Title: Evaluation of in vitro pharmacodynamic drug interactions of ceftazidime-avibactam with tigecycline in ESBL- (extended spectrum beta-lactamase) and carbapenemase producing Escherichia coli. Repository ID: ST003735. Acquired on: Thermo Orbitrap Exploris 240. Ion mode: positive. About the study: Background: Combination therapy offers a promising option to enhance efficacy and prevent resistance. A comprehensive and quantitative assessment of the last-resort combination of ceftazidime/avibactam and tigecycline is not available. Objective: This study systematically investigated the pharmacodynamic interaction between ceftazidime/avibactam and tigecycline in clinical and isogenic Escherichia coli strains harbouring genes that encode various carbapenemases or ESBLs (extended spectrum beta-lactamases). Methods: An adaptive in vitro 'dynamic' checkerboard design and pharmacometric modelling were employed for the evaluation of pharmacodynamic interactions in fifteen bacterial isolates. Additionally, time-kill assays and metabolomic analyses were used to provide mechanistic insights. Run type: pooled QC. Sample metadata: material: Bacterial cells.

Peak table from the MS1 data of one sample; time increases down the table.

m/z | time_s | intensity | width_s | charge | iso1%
60.0443 | 6 | 1.2e6 | 4 | - | -
132.1017 | 7 | 7.5e6 | 6 | - | -
150.0581 | 7 | 3.1e6 | 7 | - | -
147.1127 | 8 | 7.8e5 | 9 | - | -
104.0705 | 11 | 1.3e6 | 11 | - | -
90.0548 | 12 | 3.5e6 | 14 | - | -
150.0582 | 12 | 3.0e6 | 5 | - | -
86.0963 | 13 | 3.3e6 | 8 | - | -
60.0443 | 17 | 1.4e6 | 12 | - | -
104.0705 | 18 | 1.3e6 | 13 | - | -
76.0392 | 19 | 9.7e5 | 9 | - | -
86.0963 | 20 | 3.4e6 | 11 | - | -
150.0581 | 20 | 3.0e6 | 11 | - | -
72.0806 | 22 | 2.1e6 | 6 | - | -
60.0443 | 22 | 1.3e6 | 14 | - | -
90.0548 | 23 | 3.4e6 | 5 | - | -
118.0861 | 26 | 3.6e6 | 6 | - | -
72.0806 | 26 | 2.0e6 | 6 | - | -
76.0391 | 26 | 9.9e5 | 6 | - | -
150.0581 | 27 | 3.1e6 | 3 | - | -
90.0548 | 28 | 3.4e6 | 5 | - | -
131.1177 | 28 | 6.9e5 | 12 | - | -
132.1017 | 29 | 7.3e6 | 4 | - | -
106.0497 | 30 | 9.3e5 | 8 | - | -
90.0548 | 31 | 3.3e6 | 4 | - | -
106.0497 | 33 | 8.9e5 | 4 | - | -
76.0392 | 34 | 1.0e6 | 188 | - | -
86.0963 | 39 | 3.7e6 | 25 | - | -
69.7997 | 40 | 3.4e6 | 4 | - | -
723.1423 | 40 | 6.8e5 | 5 | 1 | 46
649.1231 | 40 | 6.5e5 | 6 | 1 | 57
568.1912 | 41 | 2.3e6 | 8 | 1 | 47
613.1639 | 41 | 1.9e6 | 8 | 1 | 46
130.0497 | 41 | 1.5e6 | 49 | - | -
519.1385 | 42 | 6.7e6 | 7 | 1 | 41
463.1303 | 42 | 6.4e6 | 6 | 1 | 40
297.0822 | 42 | 6.1e6 | 8 | 1 | 6
69.7998 | 42 | 5.1e6 | 7 | - | -
611.1677 | 42 | 3.8e6 | 8 | - | -
356.0685 | 42 | 3.6e6 | 9 | - | -
357.0666 | 42 | 3.1e6 | 9 | 1 | 24
120.0654 | 42 | 3.0e6 | 47 | - | -
224.0630 | 42 | 3.0e6 | 7 | - | -
248.0588 | 42 | 2.9e6 | 8 | - | -
485.2895 | 42 | 2.6e6 | 7 | 1 | 26
593.1570 | 42 | 2.5e6 | 8 | - | -
502.3160 | 42 | 2.4e6 | 6 | 1 | 36
281.0509 | 42 | 2.2e6 | 10 | - | -
480.1568 | 42 | 2.2e6 | 6 | 1 | 41
72.0806 | 42 | 2.1e6 | 20 | - | -
61.5755 | 42 | 2.1e6 | 7 | - | -
594.1577 | 42 | 1.8e6 | 7 | 1 | 40
149.0447 | 42 | 1.7e6 | 7 | - | -
506.2957 | 42 | 1.5e6 | 4 | 1 | 22
322.0775 | 42 | 1.5e6 | 9 | - | -
431.0852 | 42 | 1.2e6 | 10 | 1 | 27
241.0741 | 42 | 1.2e6 | 7 | - | -
167.0553 | 42 | 1.1e6 | 7 | - | -
69.9109 | 42 | 1.1e6 | 7 | - | -
518.2956 | 42 | 9.2e5 | 4 | - | -
73.0456 | 42 | 8.8e5 | 8 | - | -
464.3579 | 42 | 8.7e5 | 4 | - | -
70.0217 | 42 | 8.7e5 | 7 | - | -
228.4166 | 42 | 8.5e5 | 13 | - | -
375.0944 | 42 | 7.8e5 | 8 | - | -
504.1078 | 42 | 7.2e5 | 9 | - | -
508.3840 | 42 | 7.2e5 | 5 | - | -
225.0428 | 42 | 6.9e5 | 9 | - | -
688.1603 | 42 | 6.9e5 | 9 | 1 | 55
415.0364 | 42 | 6.4e5 | 9 | - | -
78.2460 | 42 | 6.0e5 | 7 | - | -
494.1724 | 42 | 5.9e5 | 7 | - | -
680.4794 | 43 | 5.7e6 | 9 | 1 | 48
468.3893 | 43 | 4.5e6 | 6 | 1 | 29
556.4415 | 43 | 4.3e6 | 6 | 1 | 26
424.3631 | 43 | 4.2e6 | 6 | 1 | 21
512.4154 | 43 | 4.0e6 | 6 | 1 | 34
406.2435 | 43 | 3.6e6 | 6 | 1 | 21
600.4676 | 43 | 3.1e6 | 6 | 1 | 34
380.3369 | 43 | 2.4e6 | 6 | 1 | 29
418.2432 | 43 | 2.1e6 | 4 | 1 | 27
452.3944 | 43 | 2.1e6 | 6 | - | -
540.4468 | 43 | 2.1e6 | 6 | - | -
482.4048 | 43 | 2.0e6 | 5 | 1 | 22
496.4205 | 43 | 2.0e6 | 6 | 1 | 23
644.4934 | 43 | 1.9e6 | 6 | 1 | 40
438.3787 | 43 | 1.7e6 | 6 | - | -
526.4309 | 43 | 1.7e6 | 6 | 1 | 27
584.4730 | 43 | 1.5e6 | 6 | - | -
614.4829 | 43 | 1.5e6 | 4 | 1 | 33
408.3682 | 43 | 1.4e6 | 6 | 1 | 19
688.5195 | 43 | 1.2e6 | 6 | 1 | 49
363.3104 | 43 | 1.2e6 | 6 | - | -
269.1382 | 43 | 1.1e6 | 5 | - | -
570.4573 | 43 | 1.1e6 | 6 | - | -
404.2279 | 43 | 1.0e6 | 6 | - | -
658.5090 | 43 | 8.9e5 | 6 | - | -
298.0813 | 43 | 8.5e5 | 7 | - | -
357.1908 | 43 | 8.0e5 | 6 | - | -
434.2746 | 43 | 7.9e5 | 5 | - | -
